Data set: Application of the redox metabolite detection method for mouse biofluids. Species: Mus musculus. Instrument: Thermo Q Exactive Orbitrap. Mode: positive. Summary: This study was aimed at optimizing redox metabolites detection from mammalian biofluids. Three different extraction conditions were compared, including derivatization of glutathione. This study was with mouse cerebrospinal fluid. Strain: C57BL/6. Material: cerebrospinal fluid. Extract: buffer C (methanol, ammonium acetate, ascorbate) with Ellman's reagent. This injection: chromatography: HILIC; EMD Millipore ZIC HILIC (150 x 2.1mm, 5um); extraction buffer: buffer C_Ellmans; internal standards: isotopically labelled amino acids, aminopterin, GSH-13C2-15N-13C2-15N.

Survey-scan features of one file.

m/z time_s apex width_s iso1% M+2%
157.074 530 1.3e5 16 - -
165.088 532 1.2e7 12 - -
118.079 532 1.6e6 16 - -
164.085 532 4.9e5 16 - -
221.003 532 3.7e5 10 - -
219.995 533 4.6e5 12 - -
164.091 533 2.5e5 15 - -
302.994 533 2.1e5 10 - -
403.044 535 1.3e5 12 22 -
132.077 536 3.6e7 16 4 -
203.052 536 4.7e6 13 7 2
232.042 536 4.0e6 36 7 1
387.070 536 1.4e6 13 14 3
230.027 536 7.7e5 15 6 -
104.070 536 5.5e5 70 - -
234.076 536 4.3e5 15 12 -
386.073 536 4.0e5 12 - -
382.114 536 3.9e5 15 16 -
244.079 536 3.7e5 13 - -
94.062 536 3.6e5 7 - -
191.066 536 3.2e5 46 - -
133.074 536 3.1e5 16 - -
114.066 536 2.3e5 16 - -
298.039 536 2.1e5 12 - -
223.092 536 1.5e5 16 - -
281.029 536 1.4e5 13 - -
416.060 536 1.4e5 7 - -
90.055 538 1.6e6 9 5 -
174.040 538 1.0e6 88 - -
336.089 538 1.0e6 22 - -
333.086 538 4.4e5 22 12 17
233.026 538 2.6e5 15 - -
566.041 538 2.6e5 28 - -
209.077 538 2.3e5 109 - -
173.056 538 1.7e5 19 - -
129.018 539 9.0e5 6 - -
132.081 539 1.5e5 13 - -
199.021 542 2.5e7 18 6 1
148.060 542 2.6e6 22 6 -
382.042 542 2.3e6 22 - -
90.055 542 1.7e6 6 - -
258.110 542 1.1e6 15 12 -
180.086 542 4.6e5 21 - -
94.062 542 4.6e5 7 - -
210.061 542 4.3e5 22 - -
214.995 542 4.2e5 19 - -
156.029 542 1.7e5 27 - -
193.053 542 1.3e5 18 - -
383.038 544 8.7e6 22 14 3
418.961 544 2.7e6 6 16 9
399.012 544 5.7e5 25 18 -
166.071 544 3.6e5 18 - -
434.934 544 3.5e5 7 - -
198.097 544 1.7e5 36 - -
398.016 544 1.3e5 27 - -
559.055 544 1.3e5 21 63 -
373.037 545 6.3e5 21 18 -
461.016 545 3.5e5 21 - -
240.047 545 2.9e5 19 - -
348.070 545 2.4e5 12 - -
85.028 545 1.9e5 22 - -
742.092 545 1.6e5 18 - -
394.078 545 1.5e5 30 - -
177.039 547 1.6e7 16 7 -
361.056 547 4.5e6 21 13 -
141.018 547 3.9e6 13 7 -
129.018 547 2.1e6 12 5 -
378.083 547 1.8e6 24 18 4
276.998 547 1.7e6 21 6 4
194.066 547 1.5e6 16 8 -
375.053 547 1.1e6 21 12 -
284.028 547 1.0e6 15 19 -
567.049 547 6.4e5 25 22 10
372.044 547 6.2e5 15 27 -
551.073 547 5.9e5 18 32 12
237.006 547 4.8e5 16 - -
376.037 547 4.6e5 16 33 -
377.087 547 4.0e5 24 - -
743.089 547 4.0e5 19 32 -
113.023 547 3.0e5 13 - -
159.029 547 2.9e5 13 - -
368.048 547 2.1e5 10 - -
146.045 547 1.9e5 27 - -
364.055 547 1.9e5 12 54 -
375.539 547 1.9e5 7 - -
550.065 547 1.5e5 22 - -
322.076 547 1.3e5 22 - -
323.017 547 1.3e5 18 - -
377.038 547 1.3e5 24 - -
377.028 547 1.3e5 24 - -
360.060 548 1.1e6 19 - -
95.013 548 8.9e5 16 6 -
391.018 548 6.8e5 31 - -
255.016 548 5.1e5 16 - -
435.019 548 4.3e5 18 22 -
416.067 548 2.9e5 28 - -
111.008 548 2.4e5 12 - -
131.047 548 1.8e5 6 - -
148.004 548 1.8e5 18 - -
575.033 548 1.7e5 21 18 -
415.026 548 1.3e5 10 35 -
418.961 550 2.1e6 6 - -
126.022 550 1.0e6 18 - -
414.005 550 9.6e5 6 - -
162.076 550 6.2e5 6 - -
368.082 550 4.4e5 18 - -
130.044 550 3.5e5 16 - -
434.935 550 2.1e5 6 - -
231.097 550 1.6e5 13 - -
406.114 550 1.5e5 33 - -
217.129 550 1.4e5 21 - -
445.977 550 1.4e5 9 - -
233.076 551 1.3e6 16 - -
144.982 551 4.9e5 162 - -
129.066 551 2.7e5 27 - -
179.043 551 1.9e5 15 - -
130.089 551 1.7e5 7 - -
321.092 551 1.5e5 22 - -
147.082 552 6.8e5 16 - -
130.055 552 6.1e5 15 - -
147.081 552 5.5e5 13 - -
130.054 552 5.1e5 13 - -
363.061 552 1.4e5 18 - -
375.040 554 9.6e5 30 - -
147.076 555 1.0e8 10 0 1
130.050 555 8.5e7 12 6 -
135.101 555 5.5e5 360 - -
148.080 557 6.0e6 16 2 -
84.044 557 4.2e6 15 4 -
101.071 557 1.2e6 12 - -
148.073 557 8.6e5 16 - -
507.126 557 1.3e5 15 - -
147.072 558 7.4e5 16 - -
418.961 558 7.4e5 6 - -
147.070 558 7.3e5 15 - -
171.076 558 7.2e5 16 7 -
114.091 558 6.7e5 262 - -
130.046 558 6.1e5 7 - -
131.047 558 2.9e5 15 - -
263.087 558 2.8e5 16 - -
147.068 558 2.6e5 18 - -
147.067 558 2.4e5 10 - -
130.089 558 2.2e5 6 - -
130.042 558 2.0e5 16 - -
256.012 558 1.6e5 40 - -
249.108 558 1.5e5 39 - -
268.102 558 1.5e5 22 - -
74.096 560 6.8e6 6 - -
281.061 560 3.2e5 38 25 -
102.055 560 3.0e5 24 - -
120.044 560 1.4e5 16 - -
130.009 560 1.3e5 22 - -
169.058 561 8.2e5 12 6 -
147.028 561 1.5e5 22 - -
151.048 561 1.4e5 13 - -
219.995 563 3.3e5 15 - -
298.039 563 2.2e5 18 - -
133.061 563 1.5e5 15 - -
360.149 564 6.6e5 16 14 -
267.097 564 2.7e5 16 - -
302.994 564 1.8e5 12 - -
397.022 564 1.3e5 13 - -
74.096 566 8.7e6 38 - -
365.105 566 6.3e6 16 13 3
325.112 566 1.3e5 15 - -
381.079 567 3.8e5 13 12 7
221.003 569 4.7e5 19 - -
74.096 573 6.9e6 6 - -
180.086 573 7.7e5 21 7 -
144.065 573 3.8e5 19 7 -
384.114 573 1.4e5 15 - -
162.076 575 2.0e6 22 7 -
418.961 575 3.6e5 9 - -
227.114 578 8.0e5 15 10 -
146.980 581 2.3e5 111 - -
74.096 582 9.3e6 24 - -
154.074 582 1.6e6 15 - -
106.050 582 4.2e5 17 - -
136.064 582 3.0e5 15 - -
237.108 582 1.5e5 52 - -
110.057 582 1.5e5 15 - -
147.076 588 3.3e6 6 7 -
130.050 588 3.1e6 6 5 -
132.077 588 7.7e5 6 - -
139.123 588 7.3e5 9 - -
263.087 588 3.9e5 18 - -
441.162 588 3.3e5 6 - -
464.373 588 1.8e5 166 - -
508.073 590 1.9e5 15 16 -
184.073 591 3.8e5 16 - -
198.085 591 3.4e5 12 - -
139.055 594 3.7e5 13 - -
451.007 594 1.4e5 56 - -
176.103 596 2.8e6 16 7 -
159.076 596 2.3e6 16 7 -
544.457 596 3.8e5 110 - -
111.092 596 3.4e5 55 9 -
448.363 596 1.9e5 148 27 -
182.165 596 1.9e5 56 - -
414.005 597 1.1e6 6 14 9
598.000 597 9.6e5 23 24 14
139.123 597 7.7e5 50 - -
418.961 597 5.6e5 6 - -
321.092 597 2.2e5 16 13 -
284.196 597 2.1e5 63 - -
441.162 597 1.8e5 6 - -
445.977 597 1.6e5 6 - -
442.037 597 1.5e5 9 - -
320.061 599 1.6e5 22 - -
156.987 599 1.6e5 62 - -
602.955 599 1.4e5 24 29 -
113.107 600 3.2e5 87 9 -
174.998 600 3.1e5 50 - -
572.488 600 1.4e5 102 46 -
545.460 600 1.3e5 125 - -
74.096 602 1.1e7 15 5 -
166.071 602 3.4e6 10 - -
241.129 602 1.3e6 15 10 -
156.077 602 1.2e6 17 7 -
102.128 602 4.2e5 96 - -
626.031 602 1.9e5 22 32 -
407.269 602 1.6e5 172 - -
276.118 609 3.0e6 13 11 2
233.026 609 4.6e5 20 - -
212.043 609 4.0e5 15 - -
120.065 609 2.3e5 20 - -
236.998 609 1.8e5 64 - -
418.961 609 1.7e5 7 - -
235.056 609 1.3e5 38 - -
210.061 611 7.7e5 20 7 -
192.050 611 7.5e5 21 6 -
167.074 611 3.2e5 17 18 -
320.108 611 2.7e5 13 - -
74.096 613 8.1e6 13 - -
255.008 613 5.0e5 37 - -
365.105 615 5.5e5 28 14 -
232.129 615 2.8e5 15 - -
132.077 615 2.6e5 20 - -
293.097 615 2.0e5 24 - -
436.341 615 1.7e5 165 - -
249.108 615 1.6e5 11 - -
441.162 615 1.4e5 15 - -
247.092 615 1.4e5 9 - -
165.087 618 8.9e5 11 - -
231.097 618 3.3e5 9 - -
249.045 624 2.4e5 15 - -
277.139 626 4.3e5 13 11 -
74.096 631 7.5e6 11 - -
350.071 631 1.6e5 31 - -
390.064 631 1.3e5 31 - -
74.096 635 4.8e6 9 - -
347.071 639 1.3e5 17 - -
142.948 642 1.6e5 24 - -
74.096 646 6.5e6 9 - -
252.992 653 6.3e5 22 9 -
114.091 653 5.1e5 13 - -
233.149 653 3.4e5 17 - -
482.997 653 1.5e5 17 - -
181.008 655 3.7e5 31 - -
365.082 655 2.6e5 24 15 -
598.000 657 3.2e5 26 - -
104.107 659 2.6e6 37 6 -
389.080 659 1.3e5 20 - -
391.044 664 2.4e5 22 14 -
406.058 670 1.5e5 20 - -
74.096 672 5.7e6 9 - -
164.067 672 1.5e5 497 - -
74.096 677 6.7e6 15 - -
128.953 683 2.2e5 33 - -
74.096 694 5.8e6 13 - -
123.040 699 2.9e5 247 15 -
156.948 701 1.7e5 20 - -
247.056 703 4.1e5 18 9 -
602.020 703 2.0e5 22 32 17
74.096 707 6.1e6 9 - -
74.096 710 5.9e6 18 - -
619.166 710 2.6e5 15 24 10
142.938 712 2.8e5 18 - -
164.920 714 2.2e5 20 - -
262.887 714 1.7e5 13 - -
74.096 716 4.9e6 9 - -
364.098 716 1.7e5 18 - -
180.087 720 5.8e5 53 7 -
162.076 723 4.7e5 57 - -
203.150 723 1.7e5 24 - -
114.091 725 4.8e5 22 - -
164.103 727 3.3e5 33 - -
243.965 731 4.1e5 22 - -
320.001 734 1.4e5 24 - -
74.096 742 4.7e6 18 - -
74.096 749 4.8e6 9 - -
165.087 758 4.7e5 9 - -
414.005 758 3.7e5 9 - -
147.076 758 3.3e5 9 - -
177.039 758 1.5e5 7 - -
139.018 758 1.3e5 138 - -
74.096 762 5.2e6 13 - -
189.160 769 9.3e5 20 10 -
165.087 769 4.3e5 9 - -
147.076 769 2.0e5 9 - -
231.097 769 1.7e5 7 - -
128.953 773 5.3e5 48 - -
191.139 777 4.0e5 22 8 -
165.087 777 3.6e5 15 - -
147.076 784 2.2e5 15 - -
114.091 790 4.7e5 26 - -
74.096 793 6.1e6 9 5 -
114.091 799 4.4e5 11 - -
74.096 806 5.0e6 9 - -
165.087 810 2.6e5 9 - -
347.072 810 1.5e5 15 - -
147.076 810 1.3e5 9 - -
130.159 817 5.4e5 381 - -
157.170 817 2.9e5 78 - -
123.040 817 2.6e5 334 14 -
74.096 823 6.5e6 15 - -
414.005 825 2.9e5 28 - -
114.091 832 5.1e5 31 - -
74.097 836 4.6e6 9 - -
114.091 841 5.2e5 7 - -
135.101 842 3.7e5 36 - -
147.113 845 1.9e6 21 6 -
130.086 845 1.1e6 22 6 -
155.127 850 7.0e5 22 - -
137.103 850 3.5e5 22 - -
74.096 851 7.8e6 22 - -
114.091 851 4.9e5 15 - -
246.181 851 1.9e5 24 - -
74.096 865 7.0e6 15 - -
135.102 869 3.4e5 8 - -
74.096 880 6.6e6 14 - -
114.091 880 5.2e5 23 - -
176.122 880 3.3e5 27 - -
175.119 885 5.1e6 17 - -
185.127 886 5.8e6 27 - -
430.000 886 2.7e5 20 16 -
184.124 886 2.7e5 27 - -
414.005 892 9.8e5 8 16 9
135.102 892 3.9e5 69 - -
75.100 892 3.8e5 41 - -
418.961 892 1.8e5 12 - -
97.991 892 1.7e5 559 - -
139.123 906 9.6e5 42 - -
139.123 912 9.7e5 6 - -
74.096 913 7.3e6 6 5 -
114.091 915 5.7e5 35 - -
74.096 925 7.3e6 18 - -
114.091 933 5.2e5 24 - -
74.096 937 8.2e6 12 4 -
114.091 943 5.5e5 9 - -
74.096 951 8.0e6 24 - -
114.091 957 5.4e5 26 - -
74.096 966 7.3e6 8 - -
113.107 974 5.0e5 122 - -
75.100 974 3.7e5 12 - -
74.096 987 7.7e6 26 5 -
114.091 987 5.6e5 21 - -
339.264 995 2.2e5 393 - -
114.091 999 5.6e5 17 - -
135.101 1004 3.8e5 103 - -
440.943 1011 2.0e5 42 - -
414.005 1013 2.2e5 42 - -
139.123 1023 1.3e6 154 - -
114.091 1023 5.5e5 12 - -
74.096 1025 6.6e6 15 - -
114.091 1031 5.2e5 8 - -
75.100 1032 4.0e5 97 - -
114.091 1041 5.3e5 27 - -
74.096 1050 7.0e6 20 - -
143.040 1050 2.7e5 134 - -
194.084 1050 1.7e5 300 15 -
114.091 1064 5.1e5 20 - -
74.096 1067 7.0e6 8 - -
139.123 1073 1.1e6 29 - -
135.102 1073 3.5e5 30 - -
198.001 1076 1.6e5 196 - -
74.096 1081 6.2e6 17 - -
114.091 1090 5.2e5 8 - -
414.005 1091 4.0e5 6 - -
164.103 1094 2.4e5 65 - -
143.040 1096 3.0e5 62 - -
74.096 1100 4.9e6 8 - -
135.102 1109 3.7e5 47 - -
114.091 1114 5.6e5 12 - -
128.953 1118 8.0e5 107 - -
165.087 1118 7.5e5 44 6 -
143.040 1120 3.0e5 8 - -
113.107 1126 6.2e5 80 - -
296.926 1130 1.5e5 121 - -
74.096 1133 6.1e6 15 - -
128.953 1138 1.6e6 20 - -
143.039 1139 2.7e5 20 - -
139.123 1141 1.2e6 63 - -
186.944 1141 1.3e5 72 - -
202.921 1143 1.9e5 56 - -
128.953 1144 3.3e6 6 - -
114.091 1147 5.3e5 29 - -
113.107 1153 6.3e5 63 - -
128.953 1162 2.9e7 9 - -
128.948 1164 2.1e5 14 - -
